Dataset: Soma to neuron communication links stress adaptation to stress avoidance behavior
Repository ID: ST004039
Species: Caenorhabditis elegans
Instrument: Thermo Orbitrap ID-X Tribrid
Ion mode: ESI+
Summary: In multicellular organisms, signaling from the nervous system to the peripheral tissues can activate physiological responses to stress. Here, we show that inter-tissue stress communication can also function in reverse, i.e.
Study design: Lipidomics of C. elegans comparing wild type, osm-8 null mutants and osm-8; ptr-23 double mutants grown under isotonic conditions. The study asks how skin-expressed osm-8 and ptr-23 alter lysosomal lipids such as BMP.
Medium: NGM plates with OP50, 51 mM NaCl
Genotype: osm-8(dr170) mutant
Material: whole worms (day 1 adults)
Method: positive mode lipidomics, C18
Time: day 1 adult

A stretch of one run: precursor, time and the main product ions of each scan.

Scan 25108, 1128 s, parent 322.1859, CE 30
STRONG, 40-100%: 227.0612 214.9120 84.6824 67.2784 56.7976 53.1744

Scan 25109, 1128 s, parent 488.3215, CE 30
STRONG, 40-100%: 102.1274 88.1121
MEDIUM, 10-40%: 74.0964 51.8897

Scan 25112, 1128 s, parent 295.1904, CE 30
STRONG, 40-100%: 204.9760 167.8693 135.1779 56.0837

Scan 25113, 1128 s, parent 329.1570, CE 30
STRONG, 40-100%: 252.9492 141.9027 123.9047 89.2070 64.3795

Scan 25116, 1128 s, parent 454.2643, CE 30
STRONG, 40-100%: 428.6199 331.5484 277.1310 233.4430 179.3006 171.6184 147.2895 88.1119 79.1596 72.7125 65.3171

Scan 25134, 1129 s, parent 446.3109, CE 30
STRONG, 40-100%: 88.1119
MEDIUM, 10-40%: 444.7410 178.8353 102.1275

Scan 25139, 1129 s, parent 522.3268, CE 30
STRONG, 40-100%: 102.1275 88.1119
MEDIUM, 10-40%: 188.1735 134.0008 123.9996 90.9075

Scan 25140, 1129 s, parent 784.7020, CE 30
STRONG, 40-100%: 519.4444 234.8260 184.0738 109.1018

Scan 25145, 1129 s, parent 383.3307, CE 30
STRONG, 40-100%: 383.3313
MEDIUM, 10-40%: 366.5820 199.5645 140.3414 90.4085 89.7335 88.1124 60.3266 56.8001 50.1560

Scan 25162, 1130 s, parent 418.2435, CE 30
STRONG, 40-100%: 88.1119
MEDIUM, 10-40%: 274.6611 201.6585 141.4808 102.1278 74.0966

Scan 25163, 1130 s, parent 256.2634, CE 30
STRONG, 40-100%: 256.2630
MEDIUM, 10-40%: 194.0106

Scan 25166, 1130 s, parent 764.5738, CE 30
STRONG, 40-100%: 102.1275
WEAK, 0-10%: 719.5234 194.1270 184.0734

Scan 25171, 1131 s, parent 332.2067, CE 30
STRONG, 40-100%: 217.1075 148.9904 88.1119 87.0370 82.1109

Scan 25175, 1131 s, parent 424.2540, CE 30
STRONG, 40-100%: 239.1486 133.0851 89.0598 88.1119
MEDIUM, 10-40%: 280.7557

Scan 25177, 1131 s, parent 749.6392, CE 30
STRONG, 40-100%: 88.1119
MEDIUM, 10-40%: 184.0726

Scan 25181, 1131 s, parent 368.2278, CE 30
STRONG, 40-100%: 100.9338 61.9635 58.7034

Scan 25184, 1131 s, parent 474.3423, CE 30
STRONG, 40-100%: 88.1119
MEDIUM, 10-40%: 246.8082 102.1278 59.0604

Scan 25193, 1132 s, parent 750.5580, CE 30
STRONG, 40-100%: 88.1119
WEAK, 0-10%: 203.4336 153.2912 134.5875 101.7662 98.3338

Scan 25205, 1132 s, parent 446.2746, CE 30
STRONG, 40-100%: 88.1121
MEDIUM, 10-40%: 401.8952 102.1277 59.0604

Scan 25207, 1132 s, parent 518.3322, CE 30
STRONG, 40-100%: 102.1278 88.1121
MEDIUM, 10-40%: 457.4774 270.0707

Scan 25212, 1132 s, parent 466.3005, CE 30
STRONG, 40-100%: 409.6916 349.1017 88.1120 74.0961

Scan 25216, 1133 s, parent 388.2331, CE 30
STRONG, 40-100%: 88.1118
MEDIUM, 10-40%: 167.1667 114.7708 114.7603 63.0124 51.6108 50.0944

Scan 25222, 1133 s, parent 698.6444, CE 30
STRONG, 40-100%: 680.6536 268.2634 95.0856 88.1118
MEDIUM, 10-40%: 647.1566 184.0747 147.1198

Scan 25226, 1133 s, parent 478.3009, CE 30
STRONG, 40-100%: 88.1119
WEAK, 0-10%: 400.3891 163.0730 151.8724 85.0650 59.0605

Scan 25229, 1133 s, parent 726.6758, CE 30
STRONG, 40-100%: 137.0354 129.0731

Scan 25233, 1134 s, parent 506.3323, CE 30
STRONG, 40-100%: 88.1117
MEDIUM, 10-40%: 96.9934 61.2734 59.0605

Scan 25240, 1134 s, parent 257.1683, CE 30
STRONG, 40-100%: 257.1677
MEDIUM, 10-40%: 140.1051 96.0798 94.8550

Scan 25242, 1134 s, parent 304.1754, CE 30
STRONG, 40-100%: 135.8087 96.7562 85.5294 72.0955

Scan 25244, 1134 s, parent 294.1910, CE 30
STRONG, 40-100%: 195.9915 127.0467 117.1765 71.2390

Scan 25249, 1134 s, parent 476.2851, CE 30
STRONG, 40-100%: 88.1121
MEDIUM, 10-40%: 223.5726 164.3308 97.9045 66.3936 62.5075 60.1721 59.0607
